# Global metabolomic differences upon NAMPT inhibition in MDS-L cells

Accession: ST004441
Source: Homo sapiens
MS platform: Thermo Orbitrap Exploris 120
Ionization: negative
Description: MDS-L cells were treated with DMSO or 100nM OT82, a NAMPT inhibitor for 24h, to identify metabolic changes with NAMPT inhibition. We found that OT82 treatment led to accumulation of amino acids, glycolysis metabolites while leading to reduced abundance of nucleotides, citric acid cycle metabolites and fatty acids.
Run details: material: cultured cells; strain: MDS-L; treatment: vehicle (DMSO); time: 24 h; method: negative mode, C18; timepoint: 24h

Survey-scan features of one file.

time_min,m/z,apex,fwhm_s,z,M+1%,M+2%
0.81,456.972,3.0e5,6,-,-,-
0.81,620.966,2.8e5,3,-,-,-
0.81,294.094,2.6e5,1,-,-,-
0.81,458.100,2.5e5,2,-,-,-
0.81,918.979,2.5e5,5,-,-,-
0.81,791.982,2.4e5,3,-,-,-
0.81,210.008,2.4e5,7,-,-,-
0.81,854.999,2.4e5,9,-,-,-
0.81,802.014,2.4e5,4,-,-,-
0.81,673.951,2.3e5,6,-,-,-
0.81,705.985,2.3e5,3,-,-,-
0.81,751.960,2.3e5,3,-,-,-
0.81,594.990,2.1e5,5,-,-,-
0.81,850.024,2.0e5,3,-,-,-
0.81,561.981,2.0e5,5,-,-,-
0.81,773.495,2.0e5,4,-,-,-
0.81,613.960,2.0e5,5,-,-,-
0.81,780.980,1.9e5,4,-,-,-
0.81,623.982,1.9e5,4,-,-,-
0.81,910.994,1.9e5,2,-,-,-
0.81,802.953,1.8e5,5,1,69,-
0.81,948.980,1.7e5,2,-,-,-
0.81,727.019,1.7e5,4,-,-,-
0.81,925.019,1.6e5,4,-,-,-
0.81,533.990,1.6e5,3,-,-,-
0.81,919.958,1.5e5,4,-,-,-
0.81,840.971,1.5e5,2,-,-,-
0.81,869.993,1.5e5,3,-,-,-
0.81,802.994,1.5e5,4,-,-,-
0.81,918.012,1.4e5,2,-,-,-
0.81,832.984,1.3e5,4,-,-,-
0.81,628.477,1.2e5,2,-,-,-
0.81,807.489,1.1e5,2,2,158,-
0.81,795.509,9.8e4,2,-,-,-
0.81,867.480,8.6e4,3,-,-,-
0.82,546.962,3.8e5,6,-,-,-
0.82,765.985,3.5e5,1,-,-,-
0.82,627.976,3.4e5,4,-,-,-
0.82,778.992,3.4e5,5,-,-,-
0.82,664.984,3.4e5,4,-,-,-
0.82,813.015,3.3e5,5,-,-,-
0.82,668.977,3.0e5,4,-,-,-
0.82,764.977,2.8e5,5,-,-,-
0.82,813.995,2.6e5,3,2,66,-
0.82,567.986,2.5e5,4,-,-,-
0.82,539.021,2.2e5,6,-,-,-
0.82,717.043,2.1e5,5,-,-,-
0.82,859.969,2.1e5,3,-,-,-
0.82,777.967,2.0e5,6,2,73,-
0.82,799.000,2.0e5,6,-,-,-
0.82,710.957,2.0e5,3,-,-,-
0.82,937.000,1.9e5,2,-,-,-
0.82,821.505,1.8e5,2,-,-,-
0.82,847.988,1.8e5,4,-,-,-
0.82,657.498,1.8e5,5,-,-,-
0.82,500.977,1.7e5,4,-,-,-
0.82,635.974,1.7e5,2,-,-,-
0.82,846.923,1.5e5,5,-,-,-
0.82,754.005,1.5e5,3,-,-,-
0.82,837.956,1.5e5,5,-,-,-
0.82,947.032,1.5e5,5,-,-,-
0.82,785.476,1.5e5,4,-,-,-
0.82,93.021,1.5e5,25,-,-,-
0.82,933.010,1.4e5,2,-,-,-
0.82,744.952,1.4e5,4,-,-,-
0.82,855.976,1.3e5,4,-,-,-
0.82,546.981,1.3e5,2,-,-,-
0.82,808.944,1.2e5,4,-,-,-
0.82,713.004,1.2e5,2,-,-,-
0.82,789.946,1.2e5,3,-,-,-
0.82,580.468,1.1e5,2,-,-,-
0.82,867.957,1.1e5,4,-,-,-
0.82,944.007,1.0e5,1,-,-,-
0.82,418.974,9.7e4,4,-,-,-
0.82,952.942,9.6e4,2,-,-,-
0.82,862.004,3.3e5,2,-,-,-
0.82,720.011,3.2e5,2,-,-,-
0.82,683.983,2.9e5,5,-,-,-
0.82,657.976,2.7e5,4,-,-,-
0.82,761.013,2.4e5,4,-,-,-
0.82,866.979,2.0e5,4,-,-,-
0.82,895.018,1.8e5,5,-,-,-
0.82,817.010,1.8e5,2,-,-,-
0.82,884.017,1.8e5,5,2,58,-
0.82,851.009,1.6e5,5,-,-,-
0.82,332.003,1.5e5,6,-,-,-
0.82,934.958,1.5e5,2,-,-,-
0.82,966.959,1.4e5,5,-,-,-
0.82,966.020,1.3e5,2,-,-,-
0.82,942.941,1.3e5,4,-,-,-
0.82,816.930,1.3e5,2,-,-,-
0.82,944.988,1.2e5,2,-,-,-
0.82,913.039,1.2e5,2,-,-,-
0.82,591.971,1.1e5,5,-,-,-
0.82,811.950,8.6e4,2,-,-,-
0.83,682.974,2.6e5,5,-,-,-
0.83,586.974,2.2e5,5,-,-,-
0.83,147.959,2.0e5,14,-,-,-
0.83,182.013,1.4e5,9,-,-,-
0.83,721.959,1.3e5,2,-,-,-
0.83,662.948,1.3e5,2,-,-,-
0.83,142.996,1.3e5,6,-,-,-
0.83,819.947,9.4e4,3,-,-,-
0.83,100.010,8.7e4,4,-,-,-
0.83,740.958,3.0e5,6,1,24,-
0.83,739.979,2.4e5,4,1,40,-
0.83,904.964,2.1e5,5,-,-,-
0.83,903.985,1.4e5,3,-,-,-
0.83,717.999,1.3e5,5,-,-,-
0.83,756.932,1.3e5,3,-,-,-
0.83,684.484,1.1e5,4,-,-,-
0.83,414.006,1.1e5,3,-,-,-
0.83,542.962,9.0e4,2,-,-,-
0.83,704.452,8.1e4,2,-,-,-
0.83,658.955,3.6e5,5,-,-,-
0.83,576.952,3.3e5,6,-,-,-
0.83,736.965,2.9e5,4,-,-,-
0.83,698.978,2.6e5,2,-,-,-
0.83,650.968,2.5e5,5,-,-,-
0.83,669.957,2.2e5,5,-,-,-
0.83,838.935,2.2e5,3,-,-,-
0.83,884.956,2.2e5,5,-,-,-
0.83,961.047,1.8e5,5,-,-,-
0.83,731.951,1.7e5,3,-,-,-
0.83,804.942,1.6e5,2,-,-,-
0.83,907.978,1.6e5,3,-,-,-
0.83,873.986,1.4e5,4,-,-,-
0.83,881.003,1.4e5,3,-,-,-
0.83,782.941,1.3e5,2,-,-,-
0.83,669.479,1.2e5,3,-,-,-
0.83,915.966,1.2e5,4,-,-,-
0.83,71.014,7.2e4,3,-,-,-
0.84,833.963,2.1e5,5,-,-,-
0.84,703.473,1.9e5,4,-,-,-
0.84,755.953,1.9e5,4,-,-,-
0.84,616.974,1.8e5,4,-,-,-
0.84,717.965,1.7e5,4,-,-,-
0.84,609.966,1.7e5,3,-,-,-
0.84,818.968,1.6e5,5,-,-,-
0.84,676.963,1.6e5,1,-,-,-
0.84,389.988,1.2e5,3,-,-,-
0.84,146.035,1.1e5,2,-,-,-
0.84,812.931,8.5e4,2,-,-,-
0.84,587.953,8.1e4,2,-,-,-
0.84,329.988,7.0e4,3,-,-,-
0.84,754.949,6.9e4,2,-,-,-
0.84,609.489,2.2e5,4,-,-,-
0.84,553.994,1.9e5,6,-,-,-
0.84,601.979,1.9e5,4,1,57,-
0.84,568.965,1.6e5,2,-,-,-
0.84,621.947,1.2e5,2,-,-,-
0.85,814.974,1.6e5,6,-,-,-
0.85,322.001,1.5e5,7,-,-,-
0.85,122.025,6.5e4,2,-,-,-
0.85,508.965,3.8e5,6,1,15,-
0.85,278.986,1.8e5,8,-,-,-
0.85,674.929,9.0e4,3,-,-,-
0.85,380.935,7.6e4,3,-,-,-
0.86,464.959,2.6e5,8,-,-,-
0.86,494.949,2.4e5,6,-,-,-
0.86,346.974,1.9e5,8,-,-,-
0.86,562.936,1.5e5,6,-,-,-
0.86,644.939,1.3e5,3,-,-,-
0.86,606.941,1.1e5,2,-,-,-
0.86,698.948,9.9e4,1,-,-,-
0.86,479.978,9.5e4,1,-,-,-
0.86,450.943,6.7e4,3,-,-,-
0.86,179.056,6.3e4,5,-,-,-
0.86,518.967,2.1e5,4,-,-,-
0.86,598.955,1.8e5,5,-,-,-
0.86,171.028,1.3e5,1,-,-,-
0.86,616.945,1.2e5,3,-,-,-
0.86,586.955,1.1e5,2,-,-,-
0.86,292.966,9.7e4,1,-,-,-
0.86,298.932,8.8e4,3,-,-,-
0.86,696.931,8.6e4,1,-,-,-
0.86,516.952,8.3e4,2,-,-,-
0.86,196.983,6.7e4,4,-,-,-
0.86,764.920,6.5e4,2,-,-,-
0.86,127.038,5.2e4,1,-,-,-
0.87,426.961,2.7e5,7,-,-,-
0.87,142.975,2.5e5,8,-,-,-
0.87,368.977,2.4e5,3,-,-,-
0.87,450.980,2.3e5,6,-,-,-
0.87,382.956,2.2e5,7,-,-,-
0.87,262.955,2.2e5,4,-,-,-
0.87,344.958,2.1e5,3,-,-,-
0.87,412.946,1.7e5,3,-,-,-
0.87,320.971,1.3e5,3,-,-,-
0.87,386.943,1.2e5,3,-,-,-
0.87,466.954,1.1e5,1,-,-,-
0.87,115.040,9.5e4,27,-,-,-
0.87,504.952,9.3e4,2,-,-,-
0.87,173.104,9.3e4,5,-,-,-
0.87,454.930,9.1e4,2,-,-,-
0.87,434.949,9.1e4,3,-,-,-
0.87,114.980,6.6e4,5,-,-,-
0.87,576.926,6.5e4,2,-,-,-
0.87,484.920,6.1e4,2,-,-,-
0.87,570.923,6.0e4,2,-,-,-
